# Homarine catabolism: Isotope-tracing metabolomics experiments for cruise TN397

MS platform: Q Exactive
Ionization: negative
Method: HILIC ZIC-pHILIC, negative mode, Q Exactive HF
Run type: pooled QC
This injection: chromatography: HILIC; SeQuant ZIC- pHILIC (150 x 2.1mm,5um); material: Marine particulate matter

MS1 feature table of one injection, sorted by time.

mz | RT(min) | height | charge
189.0414 | 21.47 | 5.2e4 | -
125.0540 | 21.49 | 4.6e4 | -
144.0194 | 21.50 | 5.7e4 | -
108.0323 | 21.50 | 4.9e4 | -
123.0666 | 21.50 | 4.4e4 | -
117.0198 | 21.52 | 1.4e5 | -
217.0728 | 21.52 | 6.5e4 | -
96.0318 | 21.52 | 5.3e4 | -
192.0775 | 21.52 | 4.7e4 | -
163.0506 | 21.52 | 4.6e4 | -
124.0394 | 21.52 | 4.6e4 | -
61.0272 | 21.53 | 9.5e4 | -
232.0842 | 21.53 | 5.6e4 | -
131.0434 | 21.53 | 4.8e4 | -
108.0274 | 21.55 | 5.9e4 | -
207.0884 | 21.55 | 5.5e4 | -
243.0999 | 21.55 | 5.1e4 | -
139.0616 | 21.55 | 4.3e4 | -
99.0439 | 21.56 | 5.3e4 | -
147.0304 | 21.58 | 1.4e5 | -
151.0617 | 21.58 | 1.2e5 | -
137.0541 | 21.58 | 9.7e4 | -
123.0302 | 21.58 | 9.1e4 | -
178.0728 | 21.58 | 6.1e4 | -
139.0140 | 21.58 | 5.4e4 | -
237.0894 | 21.58 | 4.8e4 | -
220.0838 | 21.58 | 4.6e4 | -
167.0455 | 21.58 | 4.5e4 | -
146.0463 | 21.59 | 7.3e4 | -
218.0681 | 21.59 | 4.8e4 | -
61.0024 | 21.61 | 1.6e5 | -
93.0003 | 21.61 | 5.2e4 | -
203.0572 | 21.63 | 7.2e4 | -
170.0465 | 21.63 | 5.6e4 | -
211.0735 | 21.63 | 5.4e4 | -
118.0401 | 21.64 | 5.6e5 | -
111.0553 | 21.64 | 4.4e5 | -
111.0190 | 21.64 | 3.9e5 | -
76.0028 | 21.64 | 2.6e5 | -
161.0462 | 21.64 | 2.6e5 | -
140.0457 | 21.64 | 2.5e5 | -
177.0776 | 21.64 | 2.4e5 | -
187.0621 | 21.64 | 2.4e5 | -
120.0193 | 21.64 | 1.8e5 | -
92.0324 | 21.64 | 1.5e5 | -
216.0889 | 21.64 | 1.4e5 | -
165.0775 | 21.64 | 1.3e5 | -
61.0361 | 21.64 | 1.0e5 | -
126.0663 | 21.64 | 7.8e4 | -
155.0454 | 21.64 | 7.4e4 | -
168.0772 | 21.64 | 7.3e4 | -
181.0726 | 21.64 | 5.3e4 | -
137.0711 | 21.64 | 4.7e4 | -
207.9529 | 21.64 | 4.4e4 | -
110.0355 | 21.66 | 4.0e5 | -
110.0430 | 21.66 | 2.1e5 | -
61.0042 | 21.66 | 7.9e4 | -
88.0393 | 21.66 | 5.9e4 | -
160.0702 | 21.66 | 5.0e4 | -
61.0087 | 21.67 | 1.8e5 | -
214.0806 | 21.67 | 9.1e4 | -
222.9297 | 21.67 | 5.7e4 | -
249.9705 | 21.67 | 5.6e4 | -
164.9387 | 21.69 | 6.4e4 | -
156.9423 | 21.69 | 5.0e4 | -
61.0362 | 21.72 | 1.0e5 | -
61.0174 | 21.73 | 4.1e5 | -
157.0114 | 21.73 | 5.6e4 | -
126.0187 | 21.73 | 5.5e4 | -
76.9902 | 21.75 | 3.8e5 | -
243.0999 | 21.75 | 4.7e4 | -
61.0368 | 21.76 | 6.0e4 | -
135.0384 | 21.78 | 5.6e4 | -
100.0393 | 21.80 | 1.7e5 | -
162.0302 | 21.80 | 1.2e5 | -
167.0568 | 21.80 | 7.3e4 | -
117.0197 | 21.81 | 1.3e5 | -
100.9845 | 21.84 | 1.2e5 | -
61.0010 | 21.86 | 4.6e5 | -
207.0884 | 21.86 | 6.6e4 | -
117.0197 | 21.89 | 1.1e5 | -
146.0464 | 21.89 | 6.3e4 | -
115.0058 | 21.92 | 8.3e4 | -
121.0397 | 21.93 | 4.7e5 | -
61.0041 | 21.93 | 9.5e4 | -
244.0840 | 21.93 | 6.8e4 | -
230.1048 | 21.93 | 6.6e4 | -
132.0387 | 21.93 | 6.5e4 | -
218.0682 | 21.93 | 6.1e4 | -
83.0321 | 21.93 | 5.7e4 | -
144.0196 | 21.93 | 5.2e4 | -
103.0291 | 21.93 | 5.2e4 | -
158.0547 | 21.93 | 4.3e4 | -
119.0479 | 21.93 | 4.3e4 | -
123.0554 | 21.95 | 5.2e5 | -
135.9442 | 21.95 | 2.4e5 | -
138.0300 | 21.95 | 2.1e5 | -
191.0570 | 21.95 | 1.2e5 | -
94.0400 | 21.95 | 1.1e5 | -
132.0194 | 21.95 | 8.8e4 | -
168.0772 | 21.95 | 6.6e4 | -
148.0621 | 21.95 | 6.0e4 | -
107.0369 | 21.97 | 1.0e5 | -
232.0840 | 21.97 | 5.6e4 | -
119.0241 | 21.98 | 2.8e5 | -
160.0509 | 21.98 | 2.6e5 | -
190.0730 | 21.98 | 1.4e5 | -
222.9298 | 21.98 | 6.3e4 | -
164.0571 | 21.98 | 6.2e4 | -
109.0032 | 21.98 | 5.4e4 | -
218.1047 | 21.98 | 4.9e4 | -
61.0166 | 22.00 | 5.3e5 | -
107.0433 | 22.00 | 5.0e5 | -
116.0244 | 22.00 | 3.3e5 | -
117.0195 | 22.00 | 1.4e5 | -
164.0823 | 22.00 | 1.0e5 | -
205.0728 | 22.00 | 9.7e4 | -
69.0163 | 22.00 | 6.4e4 | -
124.0143 | 22.00 | 5.6e4 | -
192.0775 | 22.00 | 5.5e4 | -
83.0433 | 22.00 | 4.8e4 | -
219.0884 | 22.00 | 4.7e4 | -
189.0413 | 22.00 | 4.4e4 | -
199.0736 | 22.00 | 4.4e4 | -
61.0043 | 22.04 | 8.7e4 | -
109.9410 | 22.06 | 5.4e4 | -
68.0242 | 22.06 | 5.0e4 | -
153.0661 | 22.06 | 4.7e4 | -
117.0198 | 22.09 | 1.5e5 | -
121.0591 | 22.09 | 5.6e4 | -
181.0727 | 22.09 | 4.8e4 | -
89.9798 | 22.11 | 6.2e4 | -
99.0189 | 22.12 | 5.1e5 | -
96.0318 | 22.12 | 6.7e4 | -
170.0467 | 22.12 | 6.1e4 | -
188.0937 | 22.12 | 4.7e4 | -
160.0703 | 22.12 | 4.5e4 | -
137.0459 | 22.14 | 1.4e5 | -
85.0396 | 22.14 | 8.3e4 | -
147.0556 | 22.14 | 7.9e4 | -
124.0589 | 22.14 | 5.4e4 | -
227.0577 | 22.14 | 5.3e4 | -
135.0555 | 22.15 | 2.2e5 | -
61.0087 | 22.15 | 2.0e5 | -
208.9496 | 22.15 | 6.0e4 | -
255.1003 | 22.15 | 4.7e4 | -
88.0393 | 22.17 | 5.3e4 | -
226.0735 | 22.18 | 5.4e4 | -
283.2647 | 22.20 | 4.3e4 | -
96.9590 | 22.21 | 4.6e5 | -
103.0138 | 22.24 | 4.9e4 | -
119.0434 | 22.24 | 4.7e4 | -
156.0407 | 22.26 | 7.2e4 | -
126.0551 | 22.26 | 4.8e4 | -
126.0664 | 22.26 | 4.8e4 | -
92.9588 | 22.28 | 5.5e4 | -
203.0571 | 22.28 | 5.4e4 | -
153.0663 | 22.28 | 5.2e4 | -
88.9869 | 22.29 | 6.2e4 | -
174.0416 | 22.29 | 5.8e4 | -
121.0397 | 22.31 | 4.3e5 | -
112.9982 | 22.31 | 2.0e5 | -
100.0393 | 22.31 | 2.0e5 | -
153.0298 | 22.31 | 6.9e4 | -
61.0088 | 22.32 | 1.7e5 | -
210.0593 | 22.32 | 1.6e5 | -
61.0359 | 22.32 | 1.2e5 | -
61.0368 | 22.32 | 9.1e4 | -
80.0242 | 22.32 | 8.9e4 | -
93.0277 | 22.32 | 7.9e4 | -
99.0553 | 22.32 | 7.6e4 | -
93.0195 | 22.32 | 7.2e4 | -
180.0409 | 22.32 | 5.3e4 | -
111.0383 | 22.32 | 5.0e4 | -
227.0577 | 22.32 | 4.8e4 | -
117.0197 | 22.34 | 1.5e5 | -
176.0572 | 22.34 | 8.5e4 | -
185.0464 | 22.34 | 7.3e4 | -
102.9876 | 22.34 | 6.1e4 | -
96.0274 | 22.35 | 4.9e4 | -
164.9388 | 22.37 | 4.4e4 | -
83.0320 | 22.38 | 5.8e4 | -
61.0173 | 22.40 | 4.2e5 | -
119.0353 | 22.40 | 7.5e4 | -
199.0735 | 22.40 | 4.7e4 | -
189.0415 | 22.41 | 5.2e4 | -
149.0349 | 22.43 | 9.0e4 | -
156.9424 | 22.43 | 6.9e4 | -
121.0034 | 22.43 | 5.4e4 | -
194.0567 | 22.43 | 4.6e4 | -
96.0556 | 22.45 | 2.2e5 | -
143.1069 | 22.45 | 1.6e5 | -
220.0839 | 22.45 | 7.0e4 | -
190.0618 | 22.45 | 6.0e4 | -
230.1049 | 22.45 | 5.4e4 | -
61.0271 | 22.46 | 1.0e5 | -
61.9982 | 22.46 | 8.9e4 | -
119.0605 | 22.48 | 1.4e5 | -
96.0444 | 22.48 | 8.3e4 | -
92.0131 | 22.48 | 7.3e4 | -
211.0736 | 22.48 | 6.9e4 | -
84.0444 | 22.48 | 5.9e4 | -
163.0700 | 22.48 | 4.4e4 | -
146.0352 | 22.49 | 2.2e5 | -
178.0616 | 22.49 | 1.6e5 | -
229.0844 | 22.49 | 6.6e4 | -
135.0385 | 22.49 | 6.4e4 | -
188.0937 | 22.49 | 5.8e4 | -
249.9705 | 22.49 | 5.4e4 | -
108.0273 | 22.49 | 4.5e4 | -
61.0088 | 22.51 | 1.7e5 | -
191.0934 | 22.51 | 8.9e4 | -
109.0033 | 22.51 | 7.4e4 | -
109.9410 | 22.51 | 4.7e4 | -
110.0370 | 22.54 | 4.7e4 | -
103.0390 | 22.54 | 4.5e4 | -
192.0775 | 22.54 | 4.5e4 | -
117.0197 | 22.55 | 1.5e5 | -
135.0303 | 22.55 | 1.4e5 | -
145.0400 | 22.55 | 4.8e4 | -
99.0189 | 22.57 | 5.1e5 | -
118.0037 | 22.57 | 8.5e4 | -
155.0355 | 22.57 | 6.2e4 | -
219.0884 | 22.57 | 5.8e4 | -
119.0479 | 22.57 | 5.1e4 | -
61.0088 | 22.58 | 1.7e5 | -
116.0343 | 22.58 | 9.6e4 | -
205.1594 | 22.58 | 4.7e4 | -
108.0323 | 22.58 | 4.5e4 | -
141.0661 | 22.60 | 6.8e4 | -
157.0114 | 22.62 | 5.6e4 | -
218.0682 | 22.63 | 7.2e4 | -
112.0506 | 22.63 | 5.6e4 | -
61.0175 | 22.65 | 5.3e5 | -
228.0699 | 22.65 | 5.4e4 | -
148.0621 | 22.65 | 5.1e4 | -
82.0481 | 22.66 | 4.4e4 | -
125.0711 | 22.68 | 5.9e4 | -
139.0141 | 22.68 | 5.6e4 | -
142.0402 | 22.72 | 1.2e5 | -
126.0299 | 22.72 | 1.1e5 | -
132.0387 | 22.72 | 5.4e4 | -
153.0661 | 22.72 | 5.2e4 | -
93.0191 | 22.72 | 4.8e4 | -
230.1048 | 22.72 | 4.4e4 | -
246.0999 | 22.72 | 4.3e4 | -
119.0241 | 22.74 | 3.0e5 | -
133.0398 | 22.74 | 2.1e5 | -
117.0197 | 22.74 | 1.2e5 | -
203.0571 | 22.74 | 6.5e4 | -
121.0591 | 22.74 | 5.8e4 | -
124.0394 | 22.74 | 5.6e4 | -
232.0841 | 22.74 | 5.1e4 | -
186.0668 | 22.74 | 5.0e4 | -
139.0616 | 22.74 | 4.4e4 | -
163.0700 | 22.74 | 4.3e4 | -
96.9590 | 22.75 | 4.2e5 | -
114.0550 | 22.75 | 5.5e4 | -
168.0772 | 22.79 | 5.5e4 | -
214.0809 | 22.85 | 9.0e4 | -
228.0698 | 22.85 | 5.6e4 | -
143.0454 | 22.85 | 4.8e4 | -
83.0321 | 22.85 | 4.8e4 | -
115.0058 | 22.86 | 7.2e4 | -
61.0175 | 22.88 | 4.5e5 | -
117.0198 | 22.88 | 1.5e5 | -
167.0568 | 22.88 | 8.1e4 | -
207.0885 | 22.88 | 6.7e4 | -
217.0727 | 22.88 | 5.3e4 | -
180.0410 | 22.88 | 5.2e4 | -
163.0506 | 22.88 | 4.4e4 | -
110.0349 | 22.89 | 5.6e5 | -
108.0193 | 22.89 | 5.3e5 | -
121.0397 | 22.89 | 4.7e5 | -
125.0347 | 22.89 | 4.5e5 | -
65.9974 | 22.89 | 4.5e5 | -
69.0082 | 22.89 | 3.9e5 | -
111.0190 | 22.89 | 3.9e5 | -
152.0458 | 22.89 | 2.6e5 | -
140.0457 | 22.89 | 2.5e5 | -
123.0190 | 22.89 | 2.2e5 | -
164.0459 | 22.89 | 2.2e5 | -
166.0615 | 22.89 | 2.0e5 | -
150.0301 | 22.89 | 1.8e5 | -
98.0349 | 22.89 | 1.8e5 | -
127.0503 | 22.89 | 1.7e5 | -
179.0569 | 22.89 | 1.3e5 | -
97.0033 | 22.89 | 1.0e5 | -
61.0040 | 22.89 | 8.8e4 | -
141.0297 | 22.89 | 8.7e4 | -
146.0463 | 22.89 | 4.4e4 | -
94.0036 | 22.91 | 1.9e5 | -
149.0542 | 22.91 | 1.0e5 | -
135.0384 | 22.91 | 6.8e4 | -
112.0506 | 22.91 | 6.4e4 | -
61.0087 | 22.92 | 1.6e5 | -
89.0134 | 22.94 | 2.1e5 | -
124.0585 | 22.94 | 6.1e4 | -
124.0137 | 22.94 | 5.7e4 | -
189.0414 | 22.94 | 5.1e4 | -
61.0271 | 22.97 | 8.6e4 | -
76.9869 | 23.05 | 4.5e5 | -
137.0711 | 23.05 | 4.3e4 | -
76.9902 | 23.10 | 5.4e5 | -
92.0131 | 23.14 | 4.8e4 | -
61.0045 | 23.16 | 9.3e4 | -
61.0262 | 23.16 | 6.0e4 | -
103.0138 | 23.17 | 4.5e4 | -
73.0158 | 23.19 | 5.1e5 | -
160.0621 | 23.19 | 8.5e4 | -
93.0277 | 23.19 | 4.7e4 | -
168.0771 | 23.19 | 4.5e4 | -
108.0193 | 23.20 | 5.4e5 | -
90.0087 | 23.20 | 3.9e5 | -
131.0355 | 23.20 | 3.6e5 | -
116.0244 | 23.20 | 1.9e5 | -
137.0460 | 23.20 | 1.1e5 | -
61.0272 | 23.20 | 8.1e4 | -
174.0667 | 23.20 | 7.6e4 | -
119.0354 | 23.20 | 5.2e4 | -
165.0775 | 23.20 | 5.0e4 | -
164.0823 | 23.20 | 4.9e4 | -
143.0454 | 23.20 | 4.8e4 | -
207.9530 | 23.22 | 5.8e4 | -
176.0572 | 23.22 | 5.2e4 | -
114.0551 | 23.22 | 4.3e4 | -
162.0779 | 23.25 | 4.7e4 | -
112.0506 | 23.25 | 4.6e4 | -
133.9842 | 23.27 | 2.4e5 | -
115.0390 | 23.27 | 1.7e5 | -
214.0812 | 23.30 | 9.0e4 | -
263.9118 | 23.30 | 6.2e4 | -
174.9406 | 23.30 | 4.7e4 | -
153.0662 | 23.31 | 4.5e4 | -
96.9590 | 23.33 | 2.6e5 | -
208.9497 | 23.34 | 7.8e4 | -
271.9006 | 23.37 | 4.3e4 | -
61.0088 | 23.41 | 1.2e5 | -
61.0175 | 23.42 | 3.9e5 | -
115.0292 | 23.44 | 4.4e4 | -
108.0386 | 23.45 | 5.2e4 | -
94.9920 | 23.47 | 2.9e5 | -
135.9819 | 23.47 | 4.3e4 | -
97.0396 | 23.51 | 4.8e5 | -
116.9275 | 23.51 | 2.6e5 | -
184.0623 | 23.51 | 4.7e4 | -
232.0839 | 23.51 | 4.4e4 | -
61.0174 | 23.53 | 4.1e5 | -
94.9632 | 23.53 | 1.3e5 | -
228.0698 | 23.53 | 5.3e4 | -
172.0068 | 23.55 | 5.2e4 | -
94.9920 | 23.56 | 3.0e5 | -
191.0935 | 23.56 | 5.0e4 | -
190.0618 | 23.56 | 4.7e4 | -
124.0142 | 23.59 | 5.6e4 | -
164.0823 | 23.59 | 4.6e4 | -
214.0807 | 23.61 | 7.3e4 | -
96.9763 | 23.61 | 6.9e4 | -
143.0705 | 23.64 | 5.3e4 | -
190.9183 | 23.67 | 6.1e4 | -
61.0360 | 23.68 | 1.0e5 | -
121.0286 | 23.70 | 2.4e5 | -
61.0174 | 23.72 | 3.8e5 | -
120.9713 | 23.73 | 4.3e4 | -
61.0270 | 23.75 | 8.7e4 | -
123.0190 | 23.76 | 2.0e5 | -
111.0189 | 23.78 | 5.2e5 | -
61.0018 | 23.78 | 2.2e5 | -
214.0806 | 23.79 | 8.5e4 | -
158.0463 | 23.79 | 4.5e4 | -
111.9880 | 23.79 | 4.4e4 | -
61.9982 | 23.81 | 9.9e4 | -
142.0402 | 23.81 | 5.1e4 | -
188.0463 | 23.81 | 4.3e4 | -
61.0043 | 23.82 | 8.5e4 | -
147.0556 | 23.82 | 4.4e4 | -
248.9660 | 23.85 | 5.0e4 | -
119.0353 | 23.87 | 4.7e4 | -
115.0291 | 23.89 | 5.7e4 | -
218.0680 | 23.89 | 5.2e4 | -
181.0726 | 23.90 | 5.6e4 | -
106.0161 | 23.90 | 4.9e4 | -
115.0754 | 23.92 | 4.2e5 | -
75.0188 | 23.92 | 6.2e4 | -
61.0431 | 23.92 | 4.9e4 | -
68.0243 | 23.93 | 6.4e4 | -
126.0663 | 23.93 | 4.3e4 | -
135.9818 | 23.95 | 4.9e4 | -
96.0080 | 23.96 | 5.3e5 | -
85.0032 | 23.96 | 3.1e5 | -
94.9920 | 23.96 | 2.7e5 | -
112.0393 | 23.96 | 2.1e5 | -
76.9902 | 23.98 | 5.1e5 | -
173.0826 | 23.98 | 5.8e4 | -
139.0616 | 23.98 | 5.5e4 | -
76.9688 | 23.99 | 8.9e4 | -
61.0041 | 23.99 | 8.8e4 | -
153.0411 | 23.99 | 6.7e4 | -
80.0131 | 23.99 | 4.6e4 | -
161.0826 | 23.99 | 4.5e4 | -
